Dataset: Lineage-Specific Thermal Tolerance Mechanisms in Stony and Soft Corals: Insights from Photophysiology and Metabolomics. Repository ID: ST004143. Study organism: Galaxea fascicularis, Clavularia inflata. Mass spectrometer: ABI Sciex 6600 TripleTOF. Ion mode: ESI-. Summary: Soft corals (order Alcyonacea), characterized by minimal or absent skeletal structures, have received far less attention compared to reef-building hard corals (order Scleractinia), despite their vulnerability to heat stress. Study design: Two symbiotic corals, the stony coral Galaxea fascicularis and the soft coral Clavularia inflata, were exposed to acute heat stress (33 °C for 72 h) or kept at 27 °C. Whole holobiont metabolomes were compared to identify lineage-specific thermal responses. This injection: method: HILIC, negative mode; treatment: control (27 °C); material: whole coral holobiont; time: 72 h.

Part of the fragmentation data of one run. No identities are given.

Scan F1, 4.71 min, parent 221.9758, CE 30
[59.0115,100]
[161.9595,83]
[60.0172,50]
[59.0180,25]

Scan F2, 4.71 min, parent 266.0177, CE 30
[124.0074,100]
[79.9564,11]
[59.0137,10]

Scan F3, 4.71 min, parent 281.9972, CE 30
[124.0075,100]
[154.0210,46]

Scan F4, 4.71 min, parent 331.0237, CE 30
[154.0172,100]
[248.9933,8]

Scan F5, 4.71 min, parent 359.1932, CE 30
[217.0026,100]
[59.0139,54]
[173.0148,47]
[201.0269,42]
[156.9880,14]
[157.0359,5]
[130.0849,3]
[128.0379,3]

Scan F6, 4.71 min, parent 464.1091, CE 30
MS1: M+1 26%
[124.0074,100]
[154.0166,6]

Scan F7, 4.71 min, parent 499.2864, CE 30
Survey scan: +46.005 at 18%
[499.2927,100]
[499.2407,44]
[499.3112,33]

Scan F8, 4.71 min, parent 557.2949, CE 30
[557.3030,100]

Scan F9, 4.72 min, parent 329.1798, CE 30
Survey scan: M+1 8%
[88.0404,100]
[248.9786,96]
[192.0640,84]
[235.0907,47]
[79.9578,27]
[248.9919,24]

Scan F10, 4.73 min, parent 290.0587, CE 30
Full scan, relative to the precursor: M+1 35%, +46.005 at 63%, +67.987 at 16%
[61.9885,100]
[148.0462,98]
[154.0182,83]
[130.0896,76]
[134.0372,62]
[149.0582,57]
[46.9951,55]
[210.0804,29]

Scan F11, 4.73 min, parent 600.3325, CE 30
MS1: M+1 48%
[600.3362,100]
[556.3133,96]
[556.2689,10]
[124.0118,7]

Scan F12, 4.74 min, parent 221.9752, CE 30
[59.0151,100]
[192.9500,52]
[61.9906,15]

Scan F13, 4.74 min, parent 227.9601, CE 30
[82.0306,100]

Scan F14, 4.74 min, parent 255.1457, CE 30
[255.2342,100]

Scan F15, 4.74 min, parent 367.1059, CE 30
[367.1058,100]
[247.0622,46]
[277.0768,20]
[307.0805,14]
[169.0303,11]
[113.0261,8]
[145.0362,7]
[187.0385,6]
[157.0320,6]
[125.0250,5]
[277.0620,5]
[217.0502,3]
[307.0985,3]
[113.0320,2]
[85.0080,2]
[44.9992,2]

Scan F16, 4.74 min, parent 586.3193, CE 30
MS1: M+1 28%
[586.3264,100]
[542.2941,75]

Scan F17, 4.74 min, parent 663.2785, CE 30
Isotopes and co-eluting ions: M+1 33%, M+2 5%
[663.2861,100]
[663.3183,74]
[663.2587,32]

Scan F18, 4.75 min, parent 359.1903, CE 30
[217.0030,100]
[59.0145,50]
[173.0126,26]
[201.0247,21]
[156.9809,5]

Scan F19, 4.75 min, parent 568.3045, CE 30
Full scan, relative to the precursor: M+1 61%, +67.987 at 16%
[494.3549,100]
[524.0289,55]

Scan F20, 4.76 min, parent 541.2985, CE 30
[541.3036,100]
[497.2672,12]
[313.1883,10]
[414.9107,7]
[124.0075,6]
[128.0387,4]
[239.1111,2]

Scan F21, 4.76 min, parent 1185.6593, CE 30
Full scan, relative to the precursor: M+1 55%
[1185.6708,100]
[1181.8945,2]
[957.4322,1]

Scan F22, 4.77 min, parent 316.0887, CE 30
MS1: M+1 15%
[61.9883,100]

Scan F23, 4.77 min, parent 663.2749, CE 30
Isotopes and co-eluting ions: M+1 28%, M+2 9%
[663.2756,100]
[619.2436,7]
[504.1918,5]
[530.2003,2]
[334.1176,2]
[460.1598,2]
[661.1860,1]
[504.2148,1]
[125.0362,1]

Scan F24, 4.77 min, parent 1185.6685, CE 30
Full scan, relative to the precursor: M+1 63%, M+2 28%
[1185.6624,100]
[721.2314,2]
[348.0438,1]

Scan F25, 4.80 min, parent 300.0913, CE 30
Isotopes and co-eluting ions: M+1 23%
[59.0144,100]
[224.0279,73]
[185.0360,44]

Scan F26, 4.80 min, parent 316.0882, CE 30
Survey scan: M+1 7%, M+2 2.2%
[61.9885,100]

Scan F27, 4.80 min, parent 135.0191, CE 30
[116.9498,100]
[92.0306,55]
[118.9441,38]
[99.9278,35]
[76.9734,20]
[66.0080,9]

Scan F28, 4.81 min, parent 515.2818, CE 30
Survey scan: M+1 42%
[471.2570,100]
[366.1583,21]
[383.2062,9]
[485.2708,7]
[414.9250,3]

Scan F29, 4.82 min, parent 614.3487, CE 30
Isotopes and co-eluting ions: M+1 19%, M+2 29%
[570.3279,100]
[614.3542,74]
[570.3813,8]
[570.4115,8]
[570.3574,5]

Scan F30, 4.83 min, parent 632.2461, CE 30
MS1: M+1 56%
[632.2512,100]
[568.2050,4]
[545.2225,4]
[423.1465,3]
[602.2322,3]
[595.9339,3]
[572.2010,3]
[588.3062,2]
[586.1900,2]

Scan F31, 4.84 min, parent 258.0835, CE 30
[116.0723,100]
[59.0146,30]
[61.9886,25]
[131.9506,17]

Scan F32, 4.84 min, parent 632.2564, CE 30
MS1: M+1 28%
[632.2492,100]
[602.2390,9]
[586.1978,4]
[614.3282,3]
[614.2378,2]
[545.2422,1]
[528.2023,1]
[116.0699,1]

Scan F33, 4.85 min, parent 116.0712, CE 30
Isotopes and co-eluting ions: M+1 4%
[99.9278,100]
[116.0703,52]
[41.9993,50]
[59.0130,17]
[45.0025,16]
[44.9955,11]

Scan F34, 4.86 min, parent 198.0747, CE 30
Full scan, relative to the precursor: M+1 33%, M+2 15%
[116.0719,100]
[59.0151,36]
[41.9996,8]

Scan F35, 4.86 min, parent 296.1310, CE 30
[116.0741,100]
[59.0138,20]
[89.0266,8]
[80.9668,4]

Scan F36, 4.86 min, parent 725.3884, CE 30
[725.3929,100]
[681.3592,22]
[681.3372,19]
[61.9895,1]

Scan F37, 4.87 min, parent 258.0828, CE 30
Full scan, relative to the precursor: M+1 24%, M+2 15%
[116.0758,100]
[59.0146,50]
[61.9873,6]

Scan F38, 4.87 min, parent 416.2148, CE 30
[372.1938,100]
[355.1587,80]
[338.1294,34]
[130.0640,25]
[354.0103,21]
[59.0164,9]
[116.0689,6]
[258.1370,6]

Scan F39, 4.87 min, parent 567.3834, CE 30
[567.3906,100]
[567.4189,2]

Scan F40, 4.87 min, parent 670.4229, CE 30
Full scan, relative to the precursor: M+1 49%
[626.3934,100]
[670.4225,82]
[608.9717,41]
[490.0885,22]

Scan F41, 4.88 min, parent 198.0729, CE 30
[59.0142,100]

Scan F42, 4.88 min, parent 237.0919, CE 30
[158.9581,100]
[237.0880,36]
[61.9899,13]
[114.9684,12]
[176.9617,10]
[176.9753,10]
[130.9521,6]
[79.9538,4]
[79.9616,4]
[65.9960,4]

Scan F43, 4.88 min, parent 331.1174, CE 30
[140.1068,100]
[61.9882,53]
[59.0139,39]

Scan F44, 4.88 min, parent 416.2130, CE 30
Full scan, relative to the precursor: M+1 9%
[372.1898,100]
[171.0807,6]

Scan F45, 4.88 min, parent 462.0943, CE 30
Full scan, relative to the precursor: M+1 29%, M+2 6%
[241.0015,100]
[223.0012,59]
[361.0404,56]

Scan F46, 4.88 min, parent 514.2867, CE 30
[281.1196,100]
[496.2802,89]
[366.1702,76]
[454.2395,56]
[281.1065,44]
[214.1469,39]

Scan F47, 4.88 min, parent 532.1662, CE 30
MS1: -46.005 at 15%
[61.9894,100]

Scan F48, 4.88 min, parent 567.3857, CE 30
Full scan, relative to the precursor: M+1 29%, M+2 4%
[567.3924,100]
[242.1546,5]
[145.0979,3]

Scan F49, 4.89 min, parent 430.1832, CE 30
[386.1565,100]
[61.9907,80]
[116.0713,73]
[386.1854,67]
[166.0885,66]
[326.1629,61]
[88.0368,48]
[367.1187,32]

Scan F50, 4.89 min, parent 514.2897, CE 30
[281.1086,100]
[496.2661,80]

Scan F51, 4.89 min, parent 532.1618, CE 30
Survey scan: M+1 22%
[61.9890,100]
[404.1619,29]
[116.0736,5]
